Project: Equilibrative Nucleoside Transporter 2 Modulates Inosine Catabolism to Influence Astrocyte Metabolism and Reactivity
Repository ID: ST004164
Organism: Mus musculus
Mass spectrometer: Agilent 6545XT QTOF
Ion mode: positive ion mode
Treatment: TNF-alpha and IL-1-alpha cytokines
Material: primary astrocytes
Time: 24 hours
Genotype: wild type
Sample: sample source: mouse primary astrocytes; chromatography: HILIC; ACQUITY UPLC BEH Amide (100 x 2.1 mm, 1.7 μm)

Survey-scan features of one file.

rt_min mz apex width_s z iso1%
5.51 142.947 4.0e2 7 - -
5.51 125.071 2.6e2 5 - -
5.52 251.982 3.7e2 15 - -
5.53 223.976 9.4e2 16 - -
5.54 155.069 3.3e2 2 - -
5.55 149.023 7.0e2 15 - -
5.55 81.070 5.4e2 14 - -
5.55 109.064 3.2e2 2 - -
5.56 305.026 1.1e3 4 - -
5.56 321.000 8.1e2 4 - -
5.56 167.107 4.2e2 14 - -
5.56 342.981 3.5e2 3 - -
5.56 299.940 3.4e2 6 - -
5.56 121.064 3.3e2 10 - -
5.56 348.070 3.2e2 2 - -
5.56 120.965 5.6e2 11 - -
5.56 424.063 4.4e2 3 - -
5.57 258.110 1.3e3 6 - -
5.57 532.184 5.0e2 2 - -
5.58 217.937 8.2e2 7 - -
5.58 211.038 5.5e2 2 - -
5.58 79.054 3.3e2 13 - -
5.59 185.990 3.6e2 6 - -
5.59 122.097 3.1e2 6 - -
5.59 137.096 3.1e2 2 - -
5.61 201.963 1.2e3 7 - -
5.61 77.038 5.3e2 15 - -
5.61 399.346 4.6e2 14 - -
5.61 91.054 4.5e2 11 - -
5.61 109.064 4.8e2 6 - -
5.61 142.947 3.7e2 5 - -
5.62 152.057 4.9e2 2 - -
5.62 59.060 3.3e2 11 - -
5.63 158.921 3.4e2 5 - -
5.64 113.060 5.1e2 44 - -
5.64 137.096 3.7e2 3 - -
5.64 104.071 3.4e2 7 - -
5.64 139.075 3.0e2 12 - -
5.64 129.101 2.7e2 2 - -
5.64 123.117 2.6e2 4 - -
5.65 294.853 5.2e2 5 - -
5.65 153.091 3.3e2 12 - -
5.65 152.070 3.2e2 4 - -
5.66 291.129 9.1e2 3 - -
5.66 169.085 4.9e2 11 - -
5.66 138.066 4.4e2 13 - -
5.66 346.126 4.3e2 3 - -
5.66 111.044 4.2e2 9 - -
5.66 202.179 3.7e2 13 - -
5.66 132.076 3.6e2 11 - -
5.66 139.050 3.5e2 3 - -
5.66 427.377 2.8e2 5 - -
5.66 766.121 8.1e2 3 - -
5.66 84.045 7.7e2 11 - -
5.66 130.050 6.2e2 8 - -
5.66 750.147 5.8e2 2 - -
5.66 86.060 5.7e2 9 - -
5.66 111.080 5.7e2 11 - -
5.66 364.587 5.0e2 2 - -
5.66 121.101 4.5e2 14 - -
5.66 127.075 3.8e2 9 - -
5.66 122.081 3.0e2 3 - -
5.67 427.095 9.5e2 2 - -
5.67 95.086 6.5e2 15 - -
5.67 78.984 6.0e2 12 - -
5.67 196.876 4.9e2 5 - -
5.67 109.101 4.5e2 15 - -
5.67 55.054 3.5e2 5 - -
5.68 201.102 5.3e2 11 - -
5.68 99.044 5.2e2 47 - -
5.68 182.081 3.5e2 8 - -
5.68 97.028 3.5e2 2 - -
5.68 109.076 3.2e2 6 - -
5.68 165.054 2.7e2 5 - -
5.69 405.008 5.4e2 2 - -
5.69 748.296 4.1e2 2 - -
5.70 96.080 3.5e2 9 - -
5.71 342.017 1.1e3 5 - -
5.71 366.052 9.6e2 5 - -
5.71 396.199 7.2e2 5 - -
5.72 341.987 9.9e2 9 - -
5.73 357.961 6.5e2 8 - -
5.73 244.039 6.5e2 11 - -
5.74 162.955 6.3e2 6 - -
5.74 326.012 5.2e2 8 - -
5.75 451.141 1.2e3 5 - -
5.75 550.204 9.3e2 2 - -
5.75 56.049 8.5e2 6 - -
5.76 469.152 6.2e2 5 - -
5.76 207.059 7.0e2 7 - -
5.77 158.950 4.6e2 16 - -
5.78 215.223 9.6e2 11 - -
5.79 304.096 8.2e2 9 - -
5.80 340.027 1.4e3 12 - -
5.80 196.877 4.6e2 3 - -
5.81 103.955 3.9e2 3 - -
5.81 143.154 3.3e2 3 - -
5.81 85.084 3.9e2 3 - -
5.82 726.151 8.1e2 2 - -
5.82 153.138 3.2e2 4 - -
5.82 109.076 3.0e2 5 - -
5.82 112.112 2.5e2 2 - -
5.83 115.123 5.4e2 4 - -
5.83 174.896 5.2e2 4 - -
5.83 122.081 3.7e2 3 - -
5.83 212.851 3.5e2 2 - -
5.84 743.084 6.4e2 5 3 119
5.84 110.096 3.4e2 4 - -
5.84 128.070 3.0e2 5 - -
5.85 201.102 3.7e2 4 - -
5.86 136.931 2.7e2 5 - -
5.86 691.065 4.5e2 3 - -
5.87 405.007 4.5e2 2 - -
5.88 1014.994 1.1e3 4 - -
5.88 1052.947 5.6e2 3 - -
5.88 712.188 3.9e2 2 - -
5.89 322.077 4.5e2 2 - -
5.89 1036.972 4.2e2 3 - -
5.89 165.054 3.4e2 12 - -
5.89 121.064 3.3e2 4 - -
5.90 360.032 7.1e2 3 - -
5.90 182.081 5.4e2 26 - -
5.90 82.998 5.3e2 12 - -
5.91 100.075 3.9e2 8 - -
5.93 258.110 1.3e3 9 - -
5.93 567.938 1.3e3 8 - -
5.93 583.912 7.5e2 9 - -
5.93 132.076 4.4e2 21 - -
5.93 141.091 3.0e2 4 - -
5.93 337.141 3.0e2 5 - -
5.94 551.964 4.8e2 9 - -
5.94 399.346 4.6e2 69 - -
5.95 111.080 5.3e2 25 - -
5.95 115.076 4.5e2 17 - -
5.95 109.051 4.0e2 11 - -
5.95 125.071 3.5e2 12 - -
5.95 109.076 3.5e2 12 - -
5.95 137.097 3.1e2 6 - -
5.95 183.101 3.0e2 3 - -
5.95 605.893 2.6e2 8 - -
5.96 152.070 2.9e2 3 - -
5.96 139.050 4.1e2 10 - -
5.98 127.075 4.3e2 34 - -
5.99 130.159 3.9e2 16 - -
6.01 223.976 7.2e2 16 - -
6.01 141.091 2.6e2 4 - -
6.01 154.085 2.5e2 5 - -
6.02 152.057 6.1e2 3 - -
6.03 438.116 7.7e2 3 - -
6.03 481.985 6.6e2 4 - -
6.04 93.070 6.8e2 134 - -
6.04 466.012 5.3e2 3 - -
6.05 110.071 1.1e3 12 - -
6.05 98.975 1.1e3 4 - -
6.05 135.044 2.3e2 4 - -
6.06 734.863 7.9e2 3 2 59
6.06 735.114 7.0e2 2 - -
6.06 979.146 5.2e2 3 3 135
6.06 734.613 4.7e2 2 - -
6.06 153.138 4.1e2 16 - -
6.06 429.239 2.6e2 6 - -
6.07 100.075 3.3e2 3 - -
6.08 212.851 4.3e2 10 - -
6.09 196.877 6.1e2 9 - -
6.09 200.094 5.1e2 5 - -
6.09 139.075 3.9e2 21 - -
6.09 103.086 3.7e2 13 - -
6.10 70.065 1.2e3 5 - -
6.10 160.900 6.1e2 10 - -
6.10 99.044 5.8e2 200 - -
6.10 218.859 4.6e2 2 - -
6.10 115.086 4.1e2 5 - -
6.10 180.904 4.0e2 9 - -
6.10 463.316 3.0e2 8 - -
6.11 98.060 4.6e2 14 - -
6.11 114.103 6.5e2 5 - -
6.11 128.070 4.9e2 21 - -
6.11 131.129 4.0e2 4 - -
6.11 133.098 3.9e2 5 - -
6.11 155.069 2.9e2 6 - -
6.12 112.087 4.2e2 3 - -
6.12 153.091 3.4e2 3 - -
6.13 258.110 1.0e3 8 - -
6.13 556.135 8.6e2 2 - -
6.13 522.929 7.0e2 4 - -
6.13 55.054 3.4e2 7 - -
6.14 506.954 5.3e2 3 - -
6.14 114.066 5.2e2 4 - -
6.15 810.133 4.0e2 3 - -
6.15 674.074 2.7e2 3 - -
6.16 307.082 6.5e2 6 - -
6.16 115.076 5.1e2 11 - -
6.16 87.099 3.3e2 5 - -
6.16 154.086 2.9e2 3 - -
6.16 935.970 6.7e2 3 2 75
6.16 669.076 5.2e2 4 - -
6.17 671.071 3.1e2 3 - -
6.18 130.050 6.2e2 8 - -
6.18 484.115 5.2e2 5 - -
6.20 101.060 4.6e2 62 - -
